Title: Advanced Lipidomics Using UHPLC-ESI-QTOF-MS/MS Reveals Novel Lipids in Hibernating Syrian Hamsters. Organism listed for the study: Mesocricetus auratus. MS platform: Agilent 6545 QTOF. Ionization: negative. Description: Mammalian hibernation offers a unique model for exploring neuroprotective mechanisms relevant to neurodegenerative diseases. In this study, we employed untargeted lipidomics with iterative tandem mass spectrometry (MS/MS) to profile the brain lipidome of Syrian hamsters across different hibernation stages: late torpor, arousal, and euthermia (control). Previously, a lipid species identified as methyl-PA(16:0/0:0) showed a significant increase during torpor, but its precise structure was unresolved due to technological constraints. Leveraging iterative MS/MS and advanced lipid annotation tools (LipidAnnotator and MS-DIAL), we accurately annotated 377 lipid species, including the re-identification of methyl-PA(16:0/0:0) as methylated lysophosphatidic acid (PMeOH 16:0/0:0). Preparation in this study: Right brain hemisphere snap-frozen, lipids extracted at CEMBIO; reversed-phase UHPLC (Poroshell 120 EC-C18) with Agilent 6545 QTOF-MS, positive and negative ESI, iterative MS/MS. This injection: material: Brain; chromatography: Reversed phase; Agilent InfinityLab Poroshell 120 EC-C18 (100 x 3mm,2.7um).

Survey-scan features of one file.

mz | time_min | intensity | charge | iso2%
948.673 | 11.63 | 1.2e3 | - | -
604.526 | 11.63 | 9.2e2 | - | -
403.264 | 11.63 | 6.7e2 | - | -
1076.836 | 11.63 | 6.0e2 | - | -
752.558 | 11.65 | 3.9e3 | 1 | -
926.652 | 11.65 | 3.4e3 | 1 | -
769.574 | 11.65 | 2.2e3 | - | -
737.592 | 11.65 | 1.7e3 | - | -
916.578 | 11.65 | 1.2e3 | - | -
892.568 | 11.65 | 1.0e3 | - | -
487.255 | 11.65 | 9.9e2 | - | -
369.300 | 11.65 | 9.1e2 | - | -
834.561 | 11.65 | 8.5e2 | - | -
946.577 | 11.65 | 8.1e2 | 1 | -
935.580 | 11.65 | 7.4e2 | - | -
924.639 | 11.66 | 3.8e3 | 1 | -
896.659 | 11.66 | 2.7e3 | 1 | -
824.617 | 11.66 | 2.4e3 | - | -
855.580 | 11.66 | 2.3e3 | 1 | -
970.628 | 11.66 | 2.3e3 | 1 | -
395.313 | 11.66 | 1.9e3 | - | -
703.574 | 11.66 | 1.9e3 | 1 | -
942.598 | 11.66 | 1.8e3 | - | -
1034.672 | 11.66 | 1.8e3 | 1 | -
397.331 | 11.66 | 1.4e3 | - | -
1056.653 | 11.66 | 1.4e3 | 1 | -
483.301 | 11.66 | 7.6e2 | - | -
394.317 | 11.66 | 6.9e2 | - | -
405.286 | 11.66 | 6.1e2 | - | -
441.262 | 11.68 | 1.3e3 | - | -
740.559 | 11.68 | 1.2e3 | - | -
691.552 | 11.68 | 1.1e3 | - | -
702.602 | 11.68 | 1.1e3 | - | -
126.058 | 11.68 | 1.1e3 | - | -
741.586 | 11.68 | 1.0e3 | - | -
879.653 | 11.68 | 1.0e3 | - | -
116.972 | 11.68 | 7.0e2 | - | -
689.556 | 11.68 | 6.7e2 | - | -
670.597 | 11.70 | 2.9e3 | 1 | -
901.662 | 11.70 | 2.4e3 | 1 | -
838.557 | 11.70 | 2.0e3 | - | -
864.572 | 11.70 | 1.8e3 | - | -
677.539 | 11.70 | 1.6e3 | 1 | -
411.347 | 11.70 | 1.5e3 | - | -
499.274 | 11.70 | 1.4e3 | - | -
673.572 | 11.70 | 1.3e3 | - | -
699.588 | 11.70 | 1.3e3 | - | -
983.664 | 11.70 | 9.8e2 | - | -
878.650 | 11.70 | 7.1e2 | - | -
199.170 | 11.70 | 6.6e2 | - | -
522.276 | 11.70 | 6.6e2 | - | -
692.546 | 11.72 | 3.4e3 | 1 | -
916.619 | 11.72 | 3.4e3 | 1 | -
311.295 | 11.72 | 3.3e3 | - | -
652.587 | 11.72 | 3.0e3 | 1 | -
884.683 | 11.72 | 2.7e3 | - | -
888.586 | 11.72 | 2.1e3 | 1 | 37
827.623 | 11.72 | 1.7e3 | - | -
578.551 | 11.72 | 1.7e3 | - | -
889.694 | 11.72 | 1.3e3 | - | -
519.349 | 11.72 | 1.2e3 | 1 | -
981.665 | 11.72 | 1.2e3 | - | -
919.626 | 11.72 | 1.1e3 | - | -
705.574 | 11.72 | 7.9e2 | - | -
396.315 | 11.72 | 7.0e2 | - | -
839.635 | 11.72 | 6.8e2 | - | -
945.682 | 11.72 | 5.9e2 | - | -
608.562 | 11.74 | 3.8e3 | - | -
974.656 | 11.74 | 3.6e3 | 1 | -
671.556 | 11.74 | 3.1e3 | 1 | -
918.669 | 11.74 | 3.1e3 | - | -
668.582 | 11.74 | 3.0e3 | - | -
470.279 | 11.74 | 2.9e3 | 1 | -
782.649 | 11.74 | 2.4e3 | 1 | -
934.664 | 11.74 | 1.9e3 | 1 | 83
443.259 | 11.74 | 1.2e3 | - | -
582.368 | 11.74 | 1.2e3 | - | -
601.342 | 11.74 | 9.5e2 | - | -
119.924 | 11.74 | 8.6e2 | - | -
501.270 | 11.74 | 8.5e2 | - | -
655.561 | 11.74 | 8.1e2 | - | -
183.005 | 11.74 | 7.6e2 | - | -
793.559 | 11.75 | 3.6e3 | 1 | 60
387.026 | 11.75 | 2.6e3 | - | -
634.577 | 11.75 | 2.2e3 | - | -
511.017 | 11.75 | 1.7e3 | - | -
694.597 | 11.75 | 1.7e3 | 1 | -
871.576 | 11.75 | 1.6e3 | - | -
697.572 | 11.75 | 1.5e3 | 1 | -
723.577 | 11.75 | 1.3e3 | - | -
98.939 | 11.75 | 7.8e2 | - | -
794.650 | 11.77 | 3.2e3 | 1 | -
752.560 | 11.77 | 2.8e3 | - | -
905.659 | 11.77 | 2.0e3 | - | -
804.610 | 11.77 | 1.7e3 | - | -
455.278 | 11.77 | 1.5e3 | 1 | 54
482.299 | 11.77 | 1.3e3 | - | -
347.010 | 11.77 | 1.3e3 | - | -
833.631 | 11.77 | 1.2e3 | - | -
116.928 | 11.77 | 1.1e3 | - | -
829.660 | 11.77 | 1.1e3 | - | -
429.013 | 11.77 | 6.7e2 | - | -
299.258 | 11.77 | 6.0e2 | - | -
305.022 | 11.79 | 2.1e3 | - | -
469.028 | 11.79 | 2.0e3 | - | -
521.274 | 11.79 | 1.9e3 | - | -
943.585 | 11.79 | 1.8e3 | - | -
593.019 | 11.79 | 1.2e3 | - | -
783.594 | 11.79 | 1.1e3 | - | -
158.975 | 11.79 | 9.7e2 | - | -
143.991 | 11.79 | 7.3e2 | - | -
407.187 | 11.79 | 6.3e2 | - | -
441.033 | 11.79 | 6.2e2 | - | -
211.062 | 11.81 | 3.0e3 | - | -
869.637 | 11.81 | 2.7e3 | - | -
213.058 | 11.81 | 2.4e3 | - | -
690.602 | 11.81 | 2.0e3 | 1 | -
970.717 | 11.81 | 1.9e3 | - | -
411.277 | 11.81 | 1.7e3 | - | -
599.344 | 11.81 | 1.2e3 | - | -
325.311 | 11.81 | 1.0e3 | - | -
312.298 | 11.81 | 9.7e2 | - | -
699.479 | 11.81 | 9.6e2 | 1 | -
758.572 | 11.81 | 9.6e2 | - | -
340.330 | 11.81 | 8.2e2 | - | -
425.363 | 11.82 | 1.9e3 | - | -
928.671 | 11.82 | 1.7e3 | - | -
439.379 | 11.82 | 1.6e3 | - | -
292.202 | 11.82 | 7.6e2 | - | -
720.609 | 11.82 | 6.2e2 | - | -
910.679 | 11.84 | 3.7e3 | - | -
930.597 | 11.84 | 3.6e3 | 1 | -
898.675 | 11.84 | 2.2e3 | - | -
1054.885 | 11.84 | 1.9e3 | - | -
806.629 | 11.84 | 9.8e2 | - | -
1080.901 | 11.86 | 3.5e3 | 1 | -
1082.914 | 11.86 | 3.3e3 | 1 | -
924.692 | 11.86 | 3.0e3 | 1 | -
1150.852 | 11.86 | 2.9e3 | - | -
1102.851 | 11.86 | 2.8e3 | 1 | 71
1136.837 | 11.86 | 2.5e3 | 1 | 70
1116.868 | 11.86 | 2.5e3 | 1 | 46
1164.867 | 11.86 | 2.0e3 | - | -
1130.885 | 11.86 | 1.9e3 | - | -
1076.837 | 11.86 | 1.8e3 | - | -
956.702 | 11.86 | 1.5e3 | - | -
904.588 | 11.86 | 1.2e3 | 1 | -
944.592 | 11.86 | 1.0e3 | - | -
914.686 | 11.86 | 1.0e3 | - | -
930.685 | 11.86 | 9.4e2 | - | -
915.648 | 11.86 | 8.5e2 | - | -
878.577 | 11.86 | 8.5e2 | - | -
907.590 | 11.86 | 7.9e2 | - | -
796.578 | 11.86 | 7.5e2 | - | -
1022.672 | 11.88 | 3.7e3 | 1 | -
1070.669 | 11.88 | 3.0e3 | 1 | -
918.671 | 11.88 | 2.9e3 | - | -
962.651 | 11.88 | 2.7e3 | - | -
837.582 | 11.88 | 2.2e3 | - | -
1044.654 | 11.88 | 1.9e3 | - | -
713.603 | 11.88 | 1.8e3 | - | -
918.581 | 11.88 | 1.8e3 | - | -
822.603 | 11.88 | 1.7e3 | - | -
610.576 | 11.88 | 1.6e3 | - | -
389.291 | 11.88 | 1.3e3 | - | -
943.644 | 11.88 | 1.2e3 | 1 | -
856.605 | 11.88 | 1.1e3 | - | -
383.174 | 11.88 | 8.4e2 | - | -
817.579 | 11.88 | 6.9e2 | - | -
528.486 | 11.90 | 3.4e3 | - | -
856.686 | 11.90 | 2.9e3 | - | -
419.301 | 11.90 | 2.1e3 | - | -
523.331 | 11.90 | 2.1e3 | 1 | 21
830.671 | 11.90 | 1.5e3 | - | -
675.541 | 11.90 | 1.2e3 | 1 | -
415.306 | 11.90 | 1.2e3 | - | -
426.366 | 11.90 | 6.4e2 | - | -
453.394 | 11.91 | 1.6e3 | - | -
830.590 | 11.91 | 1.6e3 | 1 | -
519.370 | 11.91 | 9.8e2 | - | -
809.580 | 11.91 | 8.0e2 | - | -
593.407 | 11.91 | 6.8e2 | - | -
212.063 | 11.91 | 6.3e2 | - | -
969.654 | 11.93 | 3.4e3 | 1 | -
618.582 | 11.93 | 2.6e3 | - | -
732.576 | 11.93 | 2.5e3 | - | -
820.626 | 11.93 | 2.2e3 | - | -
893.693 | 11.93 | 1.9e3 | - | -
648.593 | 11.93 | 1.3e3 | - | -
769.617 | 11.93 | 1.2e3 | - | -
751.607 | 11.93 | 9.5e2 | 1 | -
199.170 | 11.93 | 6.5e2 | - | -
624.562 | 11.95 | 1.8e3 | 1 | -
695.630 | 11.95 | 1.6e3 | - | -
667.515 | 11.95 | 1.2e3 | 1 | -
897.648 | 11.95 | 1.0e3 | - | -
354.345 | 11.95 | 6.6e2 | - | -
956.658 | 11.97 | 3.5e3 | 1 | 60
964.666 | 11.97 | 3.1e3 | - | -
1046.669 | 11.97 | 2.4e3 | - | -
644.598 | 11.97 | 2.4e3 | - | -
758.591 | 11.97 | 2.2e3 | - | -
765.624 | 11.97 | 2.1e3 | 1 | -
710.627 | 11.97 | 1.6e3 | 1 | -
854.589 | 11.97 | 1.4e3 | - | -
910.697 | 11.97 | 1.4e3 | 1 | -
990.679 | 11.97 | 1.2e3 | - | -
684.612 | 11.97 | 1.1e3 | - | -
1072.682 | 11.97 | 1.0e3 | - | -
482.428 | 11.97 | 8.9e2 | - | -
771.457 | 11.97 | 7.3e2 | - | -
742.574 | 11.98 | 3.7e3 | 1 | -
900.678 | 11.98 | 3.1e3 | - | -
780.590 | 11.98 | 2.7e3 | 1 | -
857.602 | 11.98 | 1.7e3 | - | -
930.641 | 11.98 | 1.3e3 | - | -
880.599 | 11.98 | 1.3e3 | - | -
1105.871 | 11.98 | 1.1e3 | - | -
920.679 | 11.98 | 1.0e3 | 1 | -
1128.672 | 11.98 | 9.6e2 | - | -
288.030 | 11.98 | 7.0e2 | - | -
306.218 | 11.98 | 5.8e2 | - | -
1058.671 | 12.00 | 2.9e3 | - | -
976.667 | 12.00 | 2.9e3 | - | -
339.326 | 12.00 | 2.8e3 | - | -
768.590 | 12.00 | 1.7e3 | - | -
855.656 | 12.00 | 1.6e3 | - | -
641.536 | 12.00 | 8.6e2 | - | -
738.596 | 12.00 | 8.2e2 | - | -
583.390 | 12.00 | 6.3e2 | - | -
942.632 | 12.02 | 3.6e3 | - | -
892.602 | 12.02 | 2.0e3 | 1 | -
695.546 | 12.02 | 1.7e3 | - | -
703.572 | 12.02 | 1.6e3 | - | -
709.563 | 12.02 | 1.4e3 | 1 | -
681.530 | 12.02 | 1.4e3 | 1 | -
1002.749 | 12.02 | 1.2e3 | - | -
223.081 | 12.02 | 6.5e2 | - | -
667.550 | 12.04 | 3.3e3 | - | -
621.473 | 12.04 | 2.8e3 | 1 | -
481.425 | 12.04 | 2.1e3 | - | -
595.541 | 12.04 | 1.9e3 | - | -
353.342 | 12.04 | 1.9e3 | - | -
711.560 | 12.04 | 1.6e3 | - | -
287.993 | 12.04 | 1.6e3 | - | -
467.410 | 12.04 | 1.5e3 | 1 | -
509.457 | 12.04 | 1.2e3 | - | -
523.472 | 12.04 | 8.1e2 | - | -
551.504 | 12.04 | 7.1e2 | - | -
171.138 | 12.04 | 6.7e2 | - | -
727.618 | 12.06 | 3.3e3 | 1 | -
746.592 | 12.06 | 3.0e3 | - | -
511.017 | 12.06 | 2.3e3 | - | -
632.599 | 12.06 | 1.9e3 | - | -
866.591 | 12.06 | 1.8e3 | 1 | -
861.670 | 12.06 | 1.7e3 | - | -
624.572 | 12.06 | 1.4e3 | - | -
910.658 | 12.06 | 1.3e3 | - | -
948.592 | 12.06 | 8.8e2 | 1 | -
998.743 | 12.06 | 7.6e2 | - | -
157.123 | 12.06 | 7.3e2 | - | -
613.361 | 12.06 | 7.0e2 | - | -
972.728 | 12.06 | 5.9e2 | - | -
293.177 | 12.07 | 2.7e3 | - | -
870.623 | 12.07 | 1.9e3 | - | -
709.605 | 12.07 | 1.6e3 | - | -
983.015 | 12.07 | 1.3e3 | - | -
495.441 | 12.07 | 1.2e3 | - | -
537.488 | 12.07 | 1.0e3 | - | -
796.567 | 12.07 | 9.3e2 | - | -
797.563 | 12.07 | 8.0e2 | - | -
420.304 | 12.07 | 7.2e2 | - | -
713.432 | 12.07 | 6.5e2 | - | -
457.274 | 12.07 | 6.4e2 | - | -
366.270 | 12.07 | 5.8e2 | - | -
731.582 | 12.09 | 3.7e3 | 1 | -
840.692 | 12.09 | 2.9e3 | - | -
1038.707 | 12.09 | 2.7e3 | - | -
1060.685 | 12.09 | 1.7e3 | - | -
897.686 | 12.09 | 1.5e3 | - | -
382.376 | 12.09 | 1.4e3 | - | -
605.477 | 12.09 | 1.2e3 | - | -
1084.601 | 12.09 | 1.1e3 | - | -
596.540 | 12.09 | 1.1e3 | - | -
812.616 | 12.09 | 8.6e2 | - | -
894.609 | 12.09 | 7.7e2 | - | -
718.634 | 12.11 | 3.2e3 | - | -
1104.868 | 12.11 | 2.2e3 | 1 | -
908.603 | 12.11 | 2.1e3 | - | -
946.617 | 12.11 | 2.0e3 | - | -
1002.599 | 12.11 | 2.0e3 | 1 | -
906.603 | 12.11 | 1.7e3 | - | -
687.556 | 12.11 | 1.4e3 | - | -
911.707 | 12.11 | 1.3e3 | - | -
696.550 | 12.11 | 9.1e2 | - | -
1154.688 | 12.13 | 2.1e3 | 1 | -
1196.676 | 12.13 | 1.2e3 | - | -
423.297 | 12.13 | 8.6e2 | - | -
87.045 | 12.13 | 6.2e2 | - | -
859.704 | 12.15 | 3.8e3 | - | -
291.199 | 12.15 | 3.6e3 | - | -
305.215 | 12.15 | 2.9e3 | - | -
631.506 | 12.15 | 2.7e3 | - | -
861.678 | 12.15 | 2.6e3 | - | -
319.231 | 12.15 | 1.6e3 | - | -
297.243 | 12.15 | 1.2e3 | - | -
693.479 | 12.15 | 9.2e2 | - | -
871.628 | 12.15 | 8.7e2 | - | -
704.578 | 12.15 | 6.3e2 | - | -
417.321 | 12.16 | 2.3e3 | - | -
365.267 | 12.16 | 2.0e3 | - | -
834.657 | 12.16 | 2.0e3 | 1 | -
1004.766 | 12.16 | 1.9e3 | - | -
719.589 | 12.16 | 1.2e3 | - | -
669.619 | 12.16 | 1.1e3 | - | -
768.669 | 12.16 | 9.7e2 | - | -
389.291 | 12.16 | 8.1e2 | - | -
728.540 | 12.18 | 2.4e3 | - | -
726.539 | 12.18 | 2.2e3 | 1 | -
158.975 | 12.18 | 1.7e3 | - | -
1062.017 | 12.18 | 8.4e2 | - | -
902.854 | 12.20 | 3.3e3 | 1 | -
930.884 | 12.20 | 3.2e3 | 1 | -
712.637 | 12.20 | 3.1e3 | - | -
734.591 | 12.20 | 3.1e3 | - | -
698.629 | 12.20 | 2.6e3 | - | -
650.609 | 12.20 | 1.9e3 | - | -
924.805 | 12.20 | 1.7e3 | - | -
736.644 | 12.20 | 1.4e3 | - | -
746.642 | 12.20 | 1.4e3 | - | -
972.804 | 12.20 | 1.3e3 | - | -
738.659 | 12.20 | 1.1e3 | - | -
938.819 | 12.20 | 1.1e3 | - | -
713.606 | 12.20 | 9.3e2 | 1 | -
130.944 | 12.20 | 8.3e2 | - | -
665.627 | 12.20 | 6.9e2 | - | -
1074.700 | 12.22 | 3.5e3 | 1 | -
992.697 | 12.22 | 3.3e3 | - | -
854.707 | 12.22 | 3.1e3 | - | -
1156.702 | 12.22 | 1.6e3 | 1 | -
745.630 | 12.22 | 1.2e3 | - | -
914.728 | 12.22 | 1.0e3 | - | -
689.574 | 12.22 | 7.7e2 | - | -
742.652 | 12.22 | 5.8e2 | - | -
900.714 | 12.23 | 3.7e3 | 1 | -
409.404 | 12.23 | 2.9e3 | - | -
800.616 | 12.23 | 2.2e3 | 1 | -
826.633 | 12.23 | 1.8e3 | - | -
809.609 | 12.23 | 1.6e3 | - | -
796.623 | 12.23 | 1.5e3 | 1 | -
982.718 | 12.23 | 1.4e3 | - | -
903.688 | 12.25 | 3.3e3 | 1 | -
770.606 | 12.25 | 3.1e3 | 1 | -
988.772 | 12.25 | 2.1e3 | 1 | -
1026.774 | 12.25 | 1.5e3 | - | -
883.687 | 12.25 | 8.2e2 | - | -
898.733 | 12.27 | 1.8e3 | - | -
928.701 | 12.27 | 1.6e3 | - | -
984.689 | 12.27 | 1.0e3 | - | -
565.519 | 12.27 | 9.5e2 | - | -
579.535 | 12.27 | 9.0e2 | - | -
131.034 | 12.27 | 5.8e2 | - | -
926.691 | 12.29 | 3.1e3 | - | -
902.686 | 12.29 | 2.6e3 | - | -
626.359 | 12.29 | 1.5e3 | 1 | -
1037.720 | 12.29 | 1.3e3 | - | -
899.682 | 12.29 | 1.1e3 | - | -
695.583 | 12.31 | 2.3e3 | - | -
780.586 | 12.31 | 2.1e3 | 1 | -
884.719 | 12.31 | 2.0e3 | 1 | -
715.589 | 12.31 | 2.0e3 | 1 | -
532.472 | 12.31 | 1.6e3 | - | -
658.590 | 12.31 | 1.2e3 | - | -
990.785 | 12.31 | 1.1e3 | 1 | -
860.672 | 12.31 | 9.9e2 | - | -
736.605 | 12.31 | 6.7e2 | - | -
288.995 | 12.31 | 6.2e2 | - | -
752.677 | 12.32 | 1.7e3 | - | -
652.615 | 12.32 | 1.2e3 | - | -
755.651 | 12.32 | 9.5e2 | 1 | -
642.581 | 12.32 | 9.4e2 | - | -
729.634 | 12.34 | 2.1e3 | 1 | -
1030.783 | 12.34 | 2.1e3 | 1 | -
774.622 | 12.34 | 2.0e3 | - | -
702.613 | 12.34 | 1.8e3 | - | -
780.634 | 12.34 | 1.6e3 | 1 | -
634.613 | 12.34 | 1.1e3 | - | -
734.665 | 12.34 | 1.0e3 | - | -
493.338 | 12.34 | 8.7e2 | - | -
664.624 | 12.35 | 3.9e3 | 1 | 29
670.590 | 12.35 | 3.4e3 | 1 | 34
842.708 | 12.35 | 2.9e3 | 1 | -
727.619 | 12.35 | 2.6e3 | 1 | -
748.607 | 12.35 | 2.3e3 | 1 | -
700.601 | 12.35 | 2.2e3 | - | -
895.701 | 12.35 | 2.0e3 | 1 | -
981.770 | 12.35 | 1.6e3 | 1 | 29
878.684 | 12.35 | 1.5e3 | 1 | 45
902.729 | 12.35 | 1.2e3 | 1 | -
732.627 | 12.35 | 8.9e2 | - | -
